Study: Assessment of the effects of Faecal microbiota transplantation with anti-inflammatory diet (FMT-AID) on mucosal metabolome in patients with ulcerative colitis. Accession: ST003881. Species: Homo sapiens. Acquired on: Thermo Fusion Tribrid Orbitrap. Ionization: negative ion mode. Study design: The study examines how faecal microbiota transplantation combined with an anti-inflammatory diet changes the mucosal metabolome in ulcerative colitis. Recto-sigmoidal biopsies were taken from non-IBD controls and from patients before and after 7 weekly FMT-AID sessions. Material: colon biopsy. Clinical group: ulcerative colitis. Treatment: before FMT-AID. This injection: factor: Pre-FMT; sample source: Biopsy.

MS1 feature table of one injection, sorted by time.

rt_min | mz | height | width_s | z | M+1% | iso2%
9.30 | 365.197 | 1.2e4 | 23 | - | - | -
9.30 | 333.135 | 1.1e4 | 20 | - | - | -
9.30 | 302.634 | 1.0e4 | 34 | - | - | -
9.33 | 464.219 | 8.8e4 | 5 | 1 | 22 | -
9.33 | 239.093 | 7.3e4 | 7 | - | - | -
9.33 | 403.270 | 5.8e4 | 11 | - | - | -
9.33 | 203.002 | 5.7e4 | 86 | - | - | -
9.33 | 177.092 | 5.1e4 | 11 | - | - | -
9.33 | 209.155 | 4.8e4 | 9 | - | - | -
9.33 | 90.994 | 4.0e4 | 11 | - | - | -
9.33 | 426.227 | 3.8e4 | 25 | - | - | -
9.33 | 279.160 | 3.5e4 | 7 | - | - | -
9.33 | 473.182 | 3.2e4 | 9 | - | - | -
9.33 | 480.310 | 2.5e4 | 32 | - | - | -
9.33 | 429.250 | 2.4e4 | 11 | - | - | -
9.33 | 451.303 | 1.3e4 | 23 | - | - | -
9.33 | 299.053 | 1.1e4 | 14 | - | - | -
9.33 | 803.565 | 1.1e4 | 11 | - | - | -
9.33 | 827.565 | 1.1e4 | 11 | - | - | -
9.33 | 117.925 | 1.0e4 | 118 | - | - | -
9.33 | 285.171 | 1.0e4 | 36 | - | - | -
9.33 | 384.149 | 1.0e4 | 21 | - | - | -
9.37 | 473.239 | 9.8e4 | 7 | - | - | -
9.37 | 315.197 | 6.7e4 | 7 | - | - | -
9.37 | 658.173 | 6.0e4 | 7 | - | - | -
9.37 | 682.150 | 5.2e4 | 7 | - | - | -
9.37 | 331.249 | 4.5e4 | 7 | - | - | -
9.37 | 397.221 | 3.1e4 | 13 | - | - | -
9.37 | 207.012 | 2.3e4 | 86 | - | - | -
9.37 | 255.160 | 1.4e4 | 41 | - | - | -
9.37 | 289.148 | 1.3e4 | 118 | - | - | -
9.37 | 528.310 | 1.0e4 | 11 | - | - | -
9.37 | 100.935 | 1.0e4 | 36 | - | - | -
9.37 | 397.061 | 1.0e4 | 18 | - | - | -
9.37 | 299.259 | 9.3e3 | 36 | - | - | -
9.37 | 258.021 | 9.0e3 | 13 | - | - | -
9.39 | 419.184 | 9.6e4 | 11 | - | - | -
9.39 | 446.203 | 8.0e4 | 11 | - | - | -
9.39 | 342.229 | 6.5e4 | 5 | - | - | -
9.39 | 293.180 | 4.3e4 | 23 | - | - | -
9.39 | 301.202 | 3.7e4 | 9 | - | - | -
9.39 | 393.228 | 3.5e4 | 18 | - | - | -
9.39 | 238.072 | 3.0e4 | 11 | - | - | -
9.39 | 457.245 | 2.8e4 | 9 | - | - | -
9.39 | 209.082 | 2.6e4 | 9 | - | - | -
9.39 | 233.118 | 2.5e4 | 11 | - | - | -
9.39 | 543.191 | 2.3e4 | 12 | - | - | -
9.39 | 335.223 | 1.9e4 | 7 | - | - | -
9.39 | 130.929 | 1.3e4 | 20 | - | - | -
9.39 | 481.300 | 1.0e4 | 12 | - | - | -
9.42 | 441.249 | 1.0e5 | 9 | - | - | -
9.42 | 383.208 | 5.7e4 | 9 | - | - | -
9.42 | 330.175 | 4.2e4 | 7 | - | - | -
9.42 | 247.170 | 3.8e4 | 7 | - | - | -
9.42 | 453.286 | 3.6e4 | 7 | - | - | -
9.42 | 421.221 | 3.5e4 | 9 | - | - | -
9.42 | 91.013 | 3.4e4 | 14 | - | - | -
9.42 | 467.239 | 2.8e4 | 7 | - | - | -
9.42 | 307.155 | 1.7e4 | 9 | - | - | -
9.42 | 600.296 | 1.3e4 | 7 | - | - | -
9.45 | 403.190 | 9.3e4 | 9 | - | - | -
9.45 | 227.048 | 8.1e4 | 7 | - | - | -
9.45 | 430.208 | 7.9e4 | 9 | - | - | -
9.45 | 173.538 | 5.4e4 | 13 | - | - | -
9.45 | 499.164 | 3.4e4 | 9 | - | - | -
9.45 | 405.187 | 3.1e4 | 7 | - | - | -
9.45 | 223.134 | 2.8e4 | 11 | - | - | -
9.45 | 229.045 | 2.7e4 | 7 | - | - | -
9.45 | 267.160 | 1.8e4 | 13 | - | - | -
9.48 | 191.108 | 5.3e4 | 9 | - | - | -
9.48 | 324.195 | 4.6e4 | 11 | - | - | -
9.48 | 421.269 | 3.7e4 | 7 | - | - | -
9.48 | 105.062 | 3.4e4 | 11 | - | - | -
9.48 | 394.297 | 2.8e4 | 7 | - | - | -
9.48 | 451.245 | 2.5e4 | 14 | - | - | -
9.48 | 105.188 | 2.1e4 | 7 | - | - | -
9.48 | 105.063 | 1.7e4 | 9 | - | - | -
9.48 | 105.313 | 1.5e4 | 7 | - | - | -
9.48 | 472.222 | 1.3e4 | 7 | - | - | -
9.51 | 420.264 | 1.1e5 | 7 | 1 | 42 | -
9.51 | 420.272 | 9.2e4 | 9 | 1 | 29 | -
9.51 | 464.277 | 7.1e4 | 14 | 1 | 25 | -
9.51 | 280.168 | 5.7e4 | 11 | - | - | -
9.51 | 256.192 | 5.2e4 | 7 | - | - | -
9.51 | 795.504 | 4.0e4 | 11 | 1 | 50 | -
9.51 | 420.281 | 3.3e4 | 7 | - | - | -
9.51 | 439.153 | 3.1e4 | 7 | - | - | -
9.51 | 420.223 | 3.1e4 | 7 | - | - | -
9.51 | 509.299 | 2.1e4 | 11 | - | - | -
9.51 | 358.213 | 1.3e4 | 7 | - | - | -
9.51 | 450.261 | 1.2e4 | 11 | - | - | -
9.51 | 374.168 | 1.1e4 | 7 | - | - | -
9.54 | 420.159 | 6.9e4 | 14 | 1 | 26 | -
9.54 | 311.186 | 6.5e4 | 11 | - | - | -
9.54 | 315.181 | 3.4e4 | 9 | - | - | -
9.54 | 283.061 | 3.1e4 | 9 | - | - | -
9.54 | 420.350 | 2.6e4 | 13 | - | - | -
9.54 | 215.165 | 1.4e4 | 9 | - | - | -
9.54 | 419.687 | 1.0e4 | 7 | - | - | -
9.54 | 199.134 | 9.7e3 | 7 | - | - | -
